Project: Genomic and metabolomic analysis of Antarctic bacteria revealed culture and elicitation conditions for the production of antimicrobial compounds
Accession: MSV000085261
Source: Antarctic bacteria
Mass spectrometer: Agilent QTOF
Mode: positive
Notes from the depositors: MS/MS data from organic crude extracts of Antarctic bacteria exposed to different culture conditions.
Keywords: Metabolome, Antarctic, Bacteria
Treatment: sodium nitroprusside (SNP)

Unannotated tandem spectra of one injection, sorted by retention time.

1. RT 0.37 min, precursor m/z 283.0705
150.095,0.105
192.049,0.212
193.052,0.041
202.065,0.061
219.073,1.000
220.073,0.076
221.072,0.100
221.086,0.075
248.082,0.042
283.072,0.519

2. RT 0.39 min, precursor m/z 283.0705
191.055,0.034
219.075,0.198
220.083,0.055
221.033,0.019
283.074,1.000

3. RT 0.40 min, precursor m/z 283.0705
85.980,0.081
192.048,0.672
193.021,0.205
219.041,0.633
219.076,1.000
220.083,0.310
220.995,0.369
222.125,0.151
224.118,0.049
283.072,0.940

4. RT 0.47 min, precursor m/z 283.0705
117.096,0.012
158.967,0.006
166.893,0.007
192.054,0.008
208.992,0.011
217.021,0.009
219.072,0.043
219.252,0.012
220.077,0.013
220.185,0.008
236.968,0.016
238.013,0.005
239.007,0.010
241.026,0.036
242.817,0.007
268.055,0.019
283.072,1.000

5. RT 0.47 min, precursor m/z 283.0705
61.011,0.279
104.110,0.205
111.093,0.079
149.068,0.041
170.983,0.082
181.816,0.105
187.030,0.079
192.046,0.260
193.983,0.151
194.120,0.065
219.073,0.876
220.079,0.154
221.075,0.039
223.063,0.065
237.006,0.112
239.008,0.137
241.024,0.244
265.101,0.074
283.070,1.000

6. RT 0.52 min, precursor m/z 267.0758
61.010,0.046
70.066,0.116
165.097,0.047
169.973,0.052
176.055,0.436
177.049,0.054
182.030,0.051
203.077,1.000
204.081,0.147

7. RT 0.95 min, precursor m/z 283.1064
55.052,0.386
96.039,0.481
106.984,0.171
136.020,0.159
153.066,0.373
162.050,0.440
169.083,0.303
175.074,0.709
178.984,0.666
192.085,0.320
195.051,0.341
197.015,0.269
208.091,0.271
211.087,0.890
213.069,0.378
220.119,0.158
239.085,0.617
247.082,0.236
251.041,1.000
263.044,0.578
265.121,0.212
269.104,0.699

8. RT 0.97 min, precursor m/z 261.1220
70.063,0.183
80.046,0.029
99.049,0.019
107.049,0.037
113.068,0.012
115.082,0.014
119.070,0.016
136.071,0.163
137.077,0.012
153.058,0.011
155.078,0.050
175.006,0.009
192.067,0.019
233.122,0.053
261.118,1.000

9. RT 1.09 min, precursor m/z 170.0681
67.012,0.094
68.004,0.192
68.022,0.310
69.027,0.202
70.023,0.185
85.010,0.244
85.953,0.053
86.031,1.000
92.016,0.159
92.029,0.118
98.015,0.352
113.000,0.300
114.005,0.061
124.027,0.175
126.007,0.332
129.068,0.099
136.004,0.149
142.043,0.165
143.085,0.113
152.021,0.053
153.031,0.107

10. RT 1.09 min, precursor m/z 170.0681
54.990,0.075
56.994,0.379
58.039,0.265
68.021,1.000
69.023,0.198
72.906,0.053
86.030,0.359
93.026,0.053
95.026,0.080
98.017,0.047
127.022,0.042
128.020,0.061
154.028,0.104

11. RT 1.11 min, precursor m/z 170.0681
51.903,0.444
56.992,0.194
69.029,0.916
83.000,0.399
85.009,0.288
86.029,0.062
98.013,0.617
114.008,0.322
124.013,0.423
126.013,0.331
126.094,1.000
128.035,0.534
128.838,0.278
131.051,0.218
142.043,0.157
151.012,0.692

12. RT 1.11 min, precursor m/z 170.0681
54.007,0.178
56.994,0.279
58.036,0.486
68.022,1.000
69.031,0.101
70.003,0.055
80.018,0.053
83.029,0.126
86.029,0.365
89.011,0.267
91.018,0.046
95.999,0.123
125.036,0.126
141.014,0.053

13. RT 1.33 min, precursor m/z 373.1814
109.025,1.000
189.038,0.098
214.066,0.347
234.088,0.326
259.109,0.465
281.159,0.264
349.170,0.621
357.152,0.500

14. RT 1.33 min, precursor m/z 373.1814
126.093,0.942
231.105,0.484
290.073,0.754
301.033,0.800
302.074,1.000
339.122,0.540

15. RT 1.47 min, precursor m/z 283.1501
57.030,0.070
149.099,0.098
157.104,0.021
183.060,0.019
191.102,0.045
193.103,0.069
209.108,0.247
270.989,0.086
283.150,1.000

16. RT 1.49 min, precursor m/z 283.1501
93.037,0.311
98.030,0.818
117.037,0.295
127.045,1.000
134.076,0.556
169.016,0.313
181.976,0.071
186.015,0.411
210.108,0.670
210.961,0.155
211.029,0.609
222.979,0.251
265.116,0.183
268.098,0.322
283.149,0.410

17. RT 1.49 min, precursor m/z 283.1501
57.008,0.438
69.041,0.365
72.052,0.061
87.060,0.655
91.027,0.173
95.056,0.658
131.032,1.000
140.018,0.365
143.041,0.125
159.077,0.180
215.010,0.140

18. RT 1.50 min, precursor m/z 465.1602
83.017,0.085
100.077,0.047
183.155,0.171
239.106,0.042
254.065,0.052
267.090,0.070
276.090,0.085
283.138,0.080
339.102,0.064
380.058,0.058
404.089,0.057
406.218,0.042
433.105,1.000
434.112,0.270
435.119,0.048

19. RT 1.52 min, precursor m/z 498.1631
65.039,0.006
91.052,0.035
132.082,0.005
139.096,0.008
348.093,0.010
498.167,1.000

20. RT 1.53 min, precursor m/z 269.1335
57.035,0.083
86.097,0.036
94.076,0.028
123.079,0.073
149.060,0.026
153.093,0.058
155.079,0.039
165.088,0.088
171.081,0.025
172.048,0.069
179.107,0.022
195.097,0.107
195.125,0.101
197.108,0.066
210.098,0.102
227.056,0.023
242.084,0.058
242.111,0.080
253.150,0.042
255.024,0.034
259.022,0.062
269.133,1.000

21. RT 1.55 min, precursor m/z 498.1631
53.078,0.005
59.048,0.070
91.053,0.029
91.066,0.018
307.124,0.016
325.081,0.027
401.170,0.006
427.234,0.006
456.162,0.044
482.214,0.023
496.265,0.035
498.166,1.000

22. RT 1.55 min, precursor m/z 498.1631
61.027,0.040
91.051,0.082
91.061,0.059
111.083,0.022
133.080,0.053
220.105,0.038
245.070,0.028
280.190,0.025
285.048,0.026
291.232,0.028
325.073,0.050
337.176,0.034
339.241,0.030
343.230,0.045
347.084,0.021
348.102,0.026
438.137,0.046
441.152,0.073
457.018,0.032
459.182,0.021
481.230,0.023
498.164,1.000

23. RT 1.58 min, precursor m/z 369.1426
351.134,1.000
352.136,0.158
353.145,0.041
369.144,0.705

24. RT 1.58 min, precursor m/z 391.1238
82.012,0.198
129.042,0.251
159.053,0.217
173.069,0.473
182.073,0.310
183.053,0.266
184.056,0.146
185.054,0.430
197.043,0.152
200.080,0.953
204.070,0.248
211.062,0.319
212.068,1.000
226.052,0.110
227.065,0.429
239.054,0.194
240.058,0.228
242.078,0.062
255.051,0.658
270.069,0.183
308.090,0.183
337.109,0.393

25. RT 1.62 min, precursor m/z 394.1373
83.057,0.009
149.063,0.011
153.049,0.016
167.066,0.006
185.050,0.030
197.119,0.052
200.077,0.105
269.072,0.045
270.085,0.033
334.169,0.011
352.127,0.070
353.134,0.010
394.138,1.000

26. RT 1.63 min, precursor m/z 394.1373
54.033,0.183
57.030,0.179
132.042,0.166
147.052,0.455
159.051,0.172
171.062,0.156
173.070,0.854
183.052,0.647
185.059,0.292
197.045,0.163
199.056,0.245
200.078,1.000
211.055,0.344
212.067,0.481
240.058,0.198
242.078,0.197
254.052,0.208
255.048,0.643
270.070,0.518
271.070,0.150
323.101,0.290
351.121,0.151

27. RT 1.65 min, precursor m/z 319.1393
85.061,0.027
140.067,0.011
150.122,0.029
162.061,0.026
167.098,0.014
211.153,0.028
239.102,0.054
277.129,0.022
279.137,0.027
291.165,0.014
303.204,0.020
305.133,0.022
319.142,1.000

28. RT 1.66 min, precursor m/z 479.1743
97.062,0.007
120.084,0.024
197.152,0.006
277.159,0.020
316.158,0.008
332.087,0.008
385.244,0.008
447.111,0.017
447.143,0.011
452.196,0.012
479.177,1.000

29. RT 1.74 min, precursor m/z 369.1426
59.063,0.041
83.059,1.000
84.065,0.080
146.057,0.149
152.108,0.101
158.057,0.073
159.062,0.075
166.102,0.076
168.085,0.056
222.072,0.124
252.068,0.108
266.064,0.074
267.060,0.071
271.084,0.061
281.080,0.065

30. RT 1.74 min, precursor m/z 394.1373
238.058,0.045
269.084,0.099
294.129,0.069
310.121,0.023
323.044,0.030
337.120,0.065
338.102,0.053
351.130,0.376
352.134,0.024
369.143,0.180
369.739,0.019
378.237,0.015
379.118,0.045
379.141,0.051
394.139,1.000

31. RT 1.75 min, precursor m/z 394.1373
69.042,0.137
81.069,0.152
87.063,0.104
129.060,0.196
146.060,0.065
158.056,0.063
195.033,0.042
221.996,0.099
240.060,0.049
269.038,0.040
269.078,0.067
270.073,0.258
298.095,0.047
321.159,0.059
321.253,0.056
337.116,0.155
350.210,0.070
351.129,0.325
352.225,0.081
369.393,0.089
377.196,0.057
394.135,1.000

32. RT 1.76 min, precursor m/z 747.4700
222.114,0.005
380.215,0.010
644.333,0.014
743.765,0.008
747.473,1.000

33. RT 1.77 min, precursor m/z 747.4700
163.047,0.008
190.046,0.010
225.127,0.006
249.094,0.011
267.130,0.014
285.190,0.007
382.263,0.007
409.244,0.013
603.378,0.012
702.448,0.005
705.145,0.007
714.189,0.006
729.463,0.008
732.465,0.007
744.888,0.005
747.473,1.000

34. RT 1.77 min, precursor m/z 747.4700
146.093,0.018
235.124,0.012
268.161,0.022
325.073,0.020
346.246,0.022
380.227,0.039
388.169,0.014
430.261,0.020
475.322,0.041
477.148,0.022
488.278,0.013
506.318,0.013
603.371,0.027
604.399,0.023
632.375,0.014
635.353,0.017
638.172,0.024
702.438,0.027
703.446,0.018
719.599,0.028
730.455,0.027
747.471,1.000

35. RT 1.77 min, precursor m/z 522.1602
403.160,0.424
404.162,0.031
409.118,0.023
522.162,1.000

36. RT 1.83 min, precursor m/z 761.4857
166.079,0.006
376.260,0.008
380.226,0.007
602.997,0.005
761.492,1.000

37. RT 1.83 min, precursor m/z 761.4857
206.123,0.008
281.157,0.014
351.157,0.015
394.233,0.015
475.335,0.007
520.344,0.007
603.371,0.006
700.476,0.009
716.431,0.007
716.480,0.006
759.836,0.005
761.493,1.000

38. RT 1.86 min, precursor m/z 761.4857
360.189,0.024
364.208,0.021
380.219,0.009
380.685,0.007
387.338,0.010
447.153,0.007
475.335,0.011
489.335,0.037
510.190,0.015
617.406,0.009
631.385,0.007
685.035,0.007
711.375,0.012
761.490,1.000

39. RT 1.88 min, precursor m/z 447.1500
226.152,0.073
227.140,0.076
244.046,0.055
249.101,0.021
259.170,0.074
315.071,0.032
382.112,0.049
389.163,0.026
427.305,0.044
430.688,0.006
431.145,0.046
447.154,1.000

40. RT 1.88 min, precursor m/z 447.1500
189.123,0.346
226.070,0.124
273.144,0.230
286.065,0.233
329.160,0.066
351.185,0.411
355.090,0.149
360.259,0.240
361.252,0.216
372.791,0.025
393.150,0.147
405.191,0.619
415.121,0.339
447.151,1.000

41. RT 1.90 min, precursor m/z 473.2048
105.033,1.000
106.035,0.109
238.121,0.120
431.193,0.175
432.194,0.049
473.209,0.188

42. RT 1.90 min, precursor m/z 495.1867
104.108,0.544
117.067,1.000
165.062,0.375
171.028,0.603
181.098,0.584
196.086,0.553
221.114,0.144
227.125,0.578
273.081,0.512
315.158,0.508
336.099,0.386
350.114,0.713

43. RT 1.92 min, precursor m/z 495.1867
81.064,0.043
149.135,0.109
329.697,0.035
406.179,0.039
415.268,0.036
429.954,0.021
495.187,1.000

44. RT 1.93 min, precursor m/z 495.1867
59.062,0.061
89.060,0.145
95.088,0.060
101.076,0.151
106.033,0.035
133.102,0.113
195.092,0.169
201.051,0.038
204.107,0.080
237.080,0.046
241.221,0.067
322.169,0.090
337.217,0.035
369.248,0.056
381.140,0.079
383.302,0.087
437.260,0.107
461.285,0.067
477.269,0.027
495.185,1.000

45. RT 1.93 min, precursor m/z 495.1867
57.072,0.496
67.053,0.271
81.067,0.317
105.034,1.000
117.070,0.575
119.084,0.275
121.101,0.535
122.090,0.733
139.088,0.254
192.073,0.331
213.162,0.313
213.177,0.054
268.104,0.229
279.160,0.267
280.050,0.237
294.074,0.095
303.170,0.151
325.106,0.089
343.123,0.240
398.158,0.437

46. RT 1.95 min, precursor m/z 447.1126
85.068,0.715
164.029,0.281
166.055,0.334
167.103,0.715
175.145,0.369
180.027,0.315
214.036,0.318
270.081,0.576
303.068,0.478
321.154,0.360
339.100,0.350
360.091,0.433
382.061,0.252
390.112,0.398
401.103,0.803
402.108,0.605
405.147,0.494
407.190,0.351
430.220,0.336
432.299,0.352
438.126,0.517
447.112,1.000

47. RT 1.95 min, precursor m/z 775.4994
140.065,0.038
409.150,0.016
439.249,0.005
489.342,0.034
631.412,0.016
642.265,0.024
661.410,0.013
723.350,0.006
772.700,0.010
772.978,0.018
775.500,1.000

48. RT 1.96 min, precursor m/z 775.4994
118.093,0.014
140.064,0.020
154.081,0.030
155.093,0.017
213.061,0.009
276.152,0.036
369.221,0.012
377.076,0.009
379.131,0.027
382.143,0.012
395.108,0.019
436.171,0.017
517.352,0.014
523.385,0.035
537.278,0.010
560.373,0.014
663.328,0.026
729.372,0.012
735.342,0.025
758.510,0.015
759.159,0.009
775.502,1.000

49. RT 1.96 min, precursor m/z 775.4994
140.066,0.051
161.070,0.054
190.047,0.057
247.110,0.046
279.079,0.050
366.204,0.059
380.226,0.054
390.274,0.048
446.164,0.052
448.225,0.053
489.338,0.094
503.368,0.064
519.263,0.043
551.256,0.063
617.398,0.065
618.376,0.058
636.383,0.044
659.415,0.043
663.393,0.128
664.395,0.117
757.495,0.050
775.503,1.000

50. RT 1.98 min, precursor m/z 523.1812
222.908,0.011
227.172,0.009
508.333,0.010
523.181,1.000

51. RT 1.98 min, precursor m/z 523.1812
58.061,0.036
189.208,0.009
254.104,0.014
308.837,0.012
405.165,0.010
406.189,0.051
416.160,0.031
465.172,0.010
473.212,0.027
505.608,0.015
506.074,0.024
506.751,0.028
507.180,0.035
507.343,0.018
508.178,0.059
519.936,0.008
523.182,1.000

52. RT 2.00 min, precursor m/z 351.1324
54.032,0.247
56.047,0.783
57.055,0.242
69.039,0.155
82.049,0.119
83.059,1.000
97.039,0.253
105.031,0.166
120.016,0.147
122.063,0.203
146.061,0.201
158.058,0.191
165.053,0.216
165.071,0.171
172.075,0.185
181.055,0.124
182.064,0.231
189.037,0.160
197.050,0.186
203.065,0.163
234.096,0.123
238.084,0.231

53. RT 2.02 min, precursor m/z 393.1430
83.046,0.217
83.059,0.508
123.112,0.058
125.069,0.628
162.078,0.082
172.066,0.055
199.081,0.190
200.089,0.044
241.094,0.075
269.081,0.189
270.082,0.058
296.082,0.051
351.132,1.000
352.136,0.123
353.140,0.064
393.138,0.352

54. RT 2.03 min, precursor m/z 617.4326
59.057,0.109
89.057,0.166
117.087,0.100
173.067,0.053
221.145,0.039
234.168,0.078
235.189,0.142
242.273,0.146
271.163,0.054
291.146,0.068
361.198,0.041
373.244,0.043
401.219,0.091
404.119,0.115
432.192,0.111
445.128,0.068
454.185,0.084
485.265,0.059
506.911,0.047
572.149,0.054
615.105,0.048
617.439,1.000

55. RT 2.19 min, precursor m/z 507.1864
59.059,0.016
429.310,0.007
507.193,1.000

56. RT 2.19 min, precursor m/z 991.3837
507.189,1.000
508.191,0.299
509.206,0.066
991.388,0.289

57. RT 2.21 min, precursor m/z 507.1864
299.276,0.515
303.280,0.894
431.452,1.000
443.221,0.447
493.466,0.472

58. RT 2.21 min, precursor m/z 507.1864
98.125,0.665
139.118,1.000
166.088,0.508
188.916,0.137
280.238,0.278
323.141,0.307
409.324,0.466
465.568,0.444
475.447,0.201
491.448,0.140

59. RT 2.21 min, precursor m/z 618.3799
180.036,0.833
189.126,0.233
196.212,0.458
237.179,0.306
242.217,0.235
265.185,1.000
322.166,0.377
443.477,0.119
490.309,0.685
616.865,0.264

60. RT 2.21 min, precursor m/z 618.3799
171.144,0.511
176.145,0.309
178.133,0.441
269.180,0.520
282.181,0.219
333.287,0.543
377.433,0.202
391.280,0.210
402.391,0.359
419.314,0.404
431.309,0.250
442.339,0.216
478.549,0.349
499.565,0.595
508.555,0.291
513.564,0.500
528.576,0.238
556.604,0.270
572.646,0.347
574.591,1.000
575.606,0.560
600.638,0.343

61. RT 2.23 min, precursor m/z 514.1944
57.067,0.095
71.083,0.088
89.056,0.115
133.083,0.123
177.119,0.039
190.877,0.027
221.136,0.034
325.072,0.038
371.230,0.026
440.152,0.065
442.181,0.054
483.190,0.148
484.198,0.034
497.365,0.398
498.264,0.057
498.326,0.044
498.368,0.131
499.350,0.027
500.378,0.037
506.867,0.092
507.870,0.058
514.193,1.000

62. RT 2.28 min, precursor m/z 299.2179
109.070,0.028
109.101,0.111
141.073,0.057
194.036,0.061
299.218,1.000

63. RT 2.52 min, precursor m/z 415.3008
55.050,0.992
69.066,0.592
107.084,0.334
109.098,1.000
126.052,0.464
145.100,0.685
177.161,0.348
200.021,0.536
236.084,0.483
415.295,0.869
